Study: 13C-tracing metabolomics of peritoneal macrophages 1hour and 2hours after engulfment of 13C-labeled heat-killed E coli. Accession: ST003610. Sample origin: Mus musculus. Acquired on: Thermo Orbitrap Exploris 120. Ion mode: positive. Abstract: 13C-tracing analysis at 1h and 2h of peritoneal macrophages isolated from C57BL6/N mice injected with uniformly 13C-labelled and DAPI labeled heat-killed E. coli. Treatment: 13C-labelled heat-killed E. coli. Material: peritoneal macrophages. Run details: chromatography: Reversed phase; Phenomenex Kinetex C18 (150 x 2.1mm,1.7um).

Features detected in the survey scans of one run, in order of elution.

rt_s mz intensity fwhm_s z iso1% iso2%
223 238.907 4.9e5 1 - - -
223 247.217 2.0e5 1 - - -
223 162.128 2.0e5 1 - - -
223 397.325 1.4e5 1 - - -
223 219.186 9.9e4 1 - - -
224 224.989 6.2e5 5 - - -
224 315.929 3.7e5 2 - - -
224 384.838 2.9e5 1 - - -
224 452.824 1.1e5 4 - - -
224 167.012 9.3e5 1 - - -
224 200.972 8.8e5 7 - - -
224 354.932 5.4e5 3 - - -
224 357.877 4.2e5 1 - - -
224 169.046 3.3e5 2 - - -
224 398.341 3.1e5 3 - - -
224 343.924 2.6e5 2 - - -
224 92.005 2.1e5 3 - - -
224 209.946 1.9e5 1 - - -
224 316.848 1.6e5 6 - - -
224 73.532 1.1e6 2 - - -
224 95.044 1.1e6 2 - - -
224 145.954 1.0e6 2 - - -
224 332.917 8.0e5 2 - - -
224 334.912 6.6e5 2 - - -
224 174.957 5.1e5 2 - - -
224 123.040 4.8e5 2 - - -
224 190.978 4.8e5 3 - - -
224 255.939 4.3e5 2 - - -
224 320.887 3.7e5 2 - - -
224 91.006 3.6e5 2 - - -
224 102.553 3.4e5 1 - - -
224 436.303 3.1e5 1 - - -
224 83.038 3.0e5 2 - - -
224 309.900 2.9e5 2 - - -
224 189.489 2.7e5 3 - - -
224 206.019 2.5e5 4 - - -
224 210.013 2.5e5 4 - - -
224 409.826 2.3e5 2 - - -
224 273.916 2.3e5 1 - - -
224 128.019 2.1e5 2 - - -
224 372.717 1.9e5 1 - - -
224 119.029 1.6e5 1 - - -
224 167.986 1.3e6 2 - - -
224 161.970 1.2e6 3 - - -
224 112.517 1.1e6 4 - - -
224 291.885 1.0e6 2 - - -
224 228.008 9.1e5 2 - - -
224 307.900 8.0e5 2 - - -
224 94.546 7.8e5 2 - - -
224 92.504 7.5e5 3 - - -
224 291.890 6.5e5 2 - - -
224 114.558 5.4e5 2 - - -
224 293.885 5.3e5 1 - - -
224 69.994 5.1e5 3 - - -
224 102.509 4.2e5 2 - - -
224 327.919 4.1e5 2 - - -
224 101.010 4.0e5 1 - - -
224 98.961 3.9e5 2 - - -
224 296.966 3.7e5 2 - - -
224 182.022 3.7e5 3 - - -
224 221.994 3.7e5 4 - - -
224 400.766 3.5e5 3 - - -
224 492.714 2.9e5 2 - - -
224 190.489 2.7e5 2 - - -
224 434.298 2.7e5 1 - - -
224 133.030 2.4e5 3 - - -
224 421.771 2.2e5 1 - - -
224 120.536 2.2e5 2 - - -
224 169.984 2.2e5 2 - - -
224 93.503 2.1e5 4 - - -
224 147.952 2.0e5 2 - - -
224 176.952 2.0e5 1 - - -
224 114.518 1.4e5 4 - - -
224 199.001 1.3e5 2 - - -
224 168.919 1.3e5 2 - - -
224 230.005 1.3e5 1 - - -
225 133.530 1.2e6 3 - - -
225 418.748 1.2e6 3 2 61 -
225 101.509 1.2e6 2 - - -
225 120.026 1.1e6 4 - - -
225 91.009 1.1e6 3 - - -
225 185.997 1.0e6 2 - - -
225 133.033 9.9e5 2 - - -
225 108.518 9.7e5 3 - - -
225 117.960 9.6e5 5 - - -
225 143.981 8.6e5 2 - - -
225 332.911 8.3e5 2 - - -
225 435.306 8.2e5 2 2 47 -
225 140.962 7.7e5 2 - - -
225 185.983 7.5e5 2 - - -
225 94.547 6.5e5 1 - - -
225 187.981 6.5e5 2 - - -
225 153.993 5.8e5 3 - - -
225 407.825 5.4e5 2 - - -
225 286.892 5.2e5 2 - - -
225 78.999 4.7e5 5 - - -
225 183.982 4.7e5 6 - - -
225 163.491 4.2e5 2 - - -
225 431.756 4.2e5 3 2 55 -
225 101.012 4.1e5 2 - - -
225 430.748 3.9e5 3 - - -
225 433.298 3.8e5 4 2 53 -
225 70.991 3.2e5 3 - - -
225 177.981 3.0e5 4 - - -
225 309.895 2.9e5 3 - - -
225 113.515 2.9e5 1 - - -
225 290.913 2.8e5 5 - - -
225 102.533 2.7e5 3 - - -
225 326.937 2.5e5 2 - - -
225 133.975 2.5e5 3 - - -
225 272.902 2.4e5 4 - - -
225 295.882 2.4e5 1 - - -
225 322.883 2.2e5 3 - - -
225 494.812 2.2e5 2 - - -
225 252.460 2.1e5 3 - - -
225 408.272 2.0e5 2 - - -
225 412.741 2.0e5 4 - - -
225 491.713 1.7e5 2 - - -
225 355.876 1.7e5 2 - - -
225 331.915 1.5e5 2 - - -
225 92.004 1.2e5 2 - - -
225 271.917 1.3e6 3 - - -
225 224.012 1.1e6 4 - - -
225 434.306 1.1e6 3 - - -
225 181.014 8.2e5 4 - - -
225 184.485 7.8e5 2 - - -
225 312.943 6.9e5 2 - - -
225 211.011 5.6e5 2 - - -
225 112.967 5.0e5 3 - - -
225 410.762 4.1e5 2 - - -
225 145.981 4.0e5 2 - - -
225 91.028 4.0e5 4 - - -
225 83.536 4.0e5 3 - - -
225 70.013 3.7e5 2 - - -
225 224.992 3.5e5 4 - - -
225 117.530 3.4e5 6 - - -
225 160.984 3.3e5 4 - - -
225 142.984 3.3e5 3 - - -
225 208.015 3.0e5 3 - - -
225 366.798 2.9e5 3 - - -
225 88.004 2.5e5 3 - - -
225 271.894 2.4e5 3 - - -
225 415.743 2.0e5 2 - - -
225 207.501 1.5e5 1 - - -
225 119.528 1.0e6 3 - - -
225 200.996 9.0e5 11 - - -
225 113.519 8.9e5 3 - - -
225 285.894 8.4e5 4 - - -
225 100.011 6.9e5 2 - - -
225 143.997 6.5e5 2 - - -
225 411.740 5.4e5 3 2 48 -
225 132.032 5.3e5 3 - - -
225 200.000 5.3e5 8 - - -
225 154.486 5.1e5 3 - - -
225 133.032 5.0e5 3 - - -
225 174.999 4.8e5 3 - - -
225 120.526 4.6e5 2 - - -
225 101.010 4.1e5 2 - - -
225 131.022 3.7e5 2 - - -
225 121.023 3.5e5 4 - - -
225 79.018 3.4e5 2 - - -
225 134.530 3.3e5 4 - - -
225 168.976 3.3e5 2 - - -
225 79.997 3.2e5 2 - - -
225 157.988 2.9e5 4 - - -
225 191.001 2.8e5 4 - - -
225 359.819 2.7e5 4 - - -
225 419.847 2.4e5 2 - - -
225 300.921 2.4e5 2 - - -
225 422.273 1.8e5 2 - - -
225 78.500 1.7e5 1 - - -
225 290.887 1.7e5 1 - - -
225 118.030 1.7e5 2 - - -
225 314.850 1.5e5 2 - - -
225 144.957 1.4e5 2 - - -
225 175.492 9.2e5 2 - - -
225 326.920 7.8e5 4 - - -
225 131.035 6.3e5 2 - - -
225 166.991 5.5e5 3 - - -
225 313.929 4.9e5 4 - - -
225 203.022 4.4e5 4 - - -
225 152.047 4.3e5 2 - - -
225 105.520 3.1e5 2 - - -
225 311.134 2.3e5 3 - - -
225 417.847 2.2e5 2 - - -
225 398.842 2.2e5 4 - - -
225 421.725 2.1e5 2 - - -
225 176.492 2.1e5 1 - - -
225 433.308 1.7e5 3 - - -
225 249.957 1.7e5 2 - - -
225 135.970 1.6e5 3 - - -
225 137.964 1.5e5 2 - - -
226 119.514 6.7e5 2 - - -
226 434.807 5.3e5 4 - - -
226 123.049 3.7e5 3 - - -
226 104.031 3.2e5 2 - - -
226 341.924 3.1e5 4 - - -
226 431.250 2.9e5 2 - - -
226 193.504 2.8e5 4 - - -
226 261.465 2.7e5 3 - - -
